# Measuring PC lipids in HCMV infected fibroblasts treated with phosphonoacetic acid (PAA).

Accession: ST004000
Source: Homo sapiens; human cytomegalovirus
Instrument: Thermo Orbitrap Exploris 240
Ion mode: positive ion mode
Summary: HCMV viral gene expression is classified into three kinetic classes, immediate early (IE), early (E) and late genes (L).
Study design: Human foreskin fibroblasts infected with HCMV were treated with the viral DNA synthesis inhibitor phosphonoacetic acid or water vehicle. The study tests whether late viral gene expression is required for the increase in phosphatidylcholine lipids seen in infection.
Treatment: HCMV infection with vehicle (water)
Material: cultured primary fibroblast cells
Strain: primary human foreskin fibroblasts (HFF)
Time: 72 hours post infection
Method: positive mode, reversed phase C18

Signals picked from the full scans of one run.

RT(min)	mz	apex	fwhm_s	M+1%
1.99	214.0240	1.1e5	21	-
1.99	248.9549	1.0e5	35	-
1.99	269.1747	9.9e4	13	-
1.99	292.0012	8.3e4	18	-
1.99	527.0553	6.5e4	20	-
2.00	305.0175	7.7e5	32	-
2.00	378.9999	2.8e5	26	25
2.00	502.1257	2.3e5	19	-
2.00	262.9705	1.8e5	34	-
2.00	350.9686	1.7e5	40	-
2.00	232.9600	1.4e5	30	-
2.00	580.1030	9.0e4	15	-
2.00	700.1274	7.4e4	28	67
2.00	654.0855	7.3e4	28	-
2.00	244.9964	6.7e4	22	-
2.02	348.0639	2.0e5	21	15
2.02	622.1499	1.3e5	19	49
2.02	516.1413	1.1e5	22	-
2.02	397.0103	9.3e4	14	-
2.02	438.1642	9.2e4	28	-
2.02	200.0085	8.9e4	14	-
2.02	433.3310	7.7e4	11	-
2.02	219.0162	6.9e4	24	-
2.02	664.1970	6.5e4	18	-
2.03	291.0018	6.0e5	30	-
2.03	276.9861	3.8e5	33	-
2.03	500.3793	2.3e5	28	-
2.03	246.9756	1.9e5	29	-
2.03	439.0573	1.4e5	24	-
2.03	349.0612	1.4e5	18	-
2.03	442.3374	1.2e5	29	-
2.03	488.1100	1.0e5	33	27
2.03	321.0300	9.7e4	30	-
2.03	307.0143	8.4e4	28	-
2.03	277.9855	8.2e4	16	-
2.03	377.0925	7.9e4	13	-
2.03	508.2420	7.5e4	19	-
2.03	456.9771	7.5e4	11	-
2.03	293.0575	7.2e4	12	-
2.03	223.1329	7.0e4	21	-
2.03	682.1167	6.6e4	23	-
2.05	333.0488	6.7e5	27	15
2.05	558.4211	3.5e5	25	37
2.05	320.0321	1.5e5	27	-
2.05	318.9423	1.4e5	30	-
2.05	216.9650	9.7e4	15	-
2.05	513.0397	9.5e4	17	-
2.05	306.0167	9.2e4	37	-
2.07	375.0957	6.7e5	19	-
2.07	424.1485	2.0e5	15	22
2.07	260.9912	1.8e5	35	-
2.07	453.0730	1.6e5	25	31
2.07	329.0051	1.4e5	20	-
2.07	499.0240	1.3e5	26	-
2.07	466.1954	1.2e5	24	-
2.07	232.0345	1.1e5	33	-
2.07	480.2109	9.9e4	22	-
2.07	277.1433	9.8e4	20	-
2.07	668.1011	7.9e4	18	-
2.07	467.0885	7.9e4	28	-
2.10	494.2265	7.9e4	16	-
2.10	678.2126	6.8e4	28	-
2.11	544.1726	1.2e5	18	-
2.11	376.0959	1.2e5	17	-
2.11	368.7179	6.5e4	22	-
2.13	304.2998	6.2e5	31	22
2.13	608.1343	2.0e5	20	35
2.13	572.2039	1.0e5	31	-
2.13	452.1796	8.6e4	16	-
2.13	363.2167	7.1e4	18	-
2.15	586.2196	9.1e4	32	47
2.15	415.2115	8.8e4	22	-
2.15	728.1587	8.1e4	19	52
2.15	435.0624	7.0e4	26	-
2.18	209.1900	3.8e5	20	21
2.18	714.1432	7.0e4	26	-
2.21	616.4629	3.2e5	26	41
2.21	530.1569	1.7e5	19	31
2.21	389.1115	6.7e4	18	-
2.23	481.1042	7.7e4	21	-
2.26	410.1328	8.2e4	18	-
2.26	600.2352	7.1e4	38	-
2.28	367.2378	1.2e5	17	-
2.29	361.0801	4.1e5	22	-
2.32	663.4529	1.1e5	4	-
2.34	362.0807	7.2e4	17	-
2.37	513.8425	5.4e5	6	-
2.37	675.5081	9.7e4	23	-
2.40	258.1467	6.6e4	27	-
2.42	674.5050	2.6e5	25	-
2.44	636.1655	9.3e4	25	48
2.44	616.1766	8.3e4	57	41
2.44	272.1070	7.7e4	15	-
2.44	324.1935	7.1e4	17	-
2.47	513.8424	3.8e5	4	-
2.47	485.8112	2.8e5	6	-
2.50	403.1270	8.3e4	21	19
2.57	733.5505	6.9e4	16	-
2.61	732.5466	1.3e5	27	-
2.66	485.8112	7.2e5	6	-
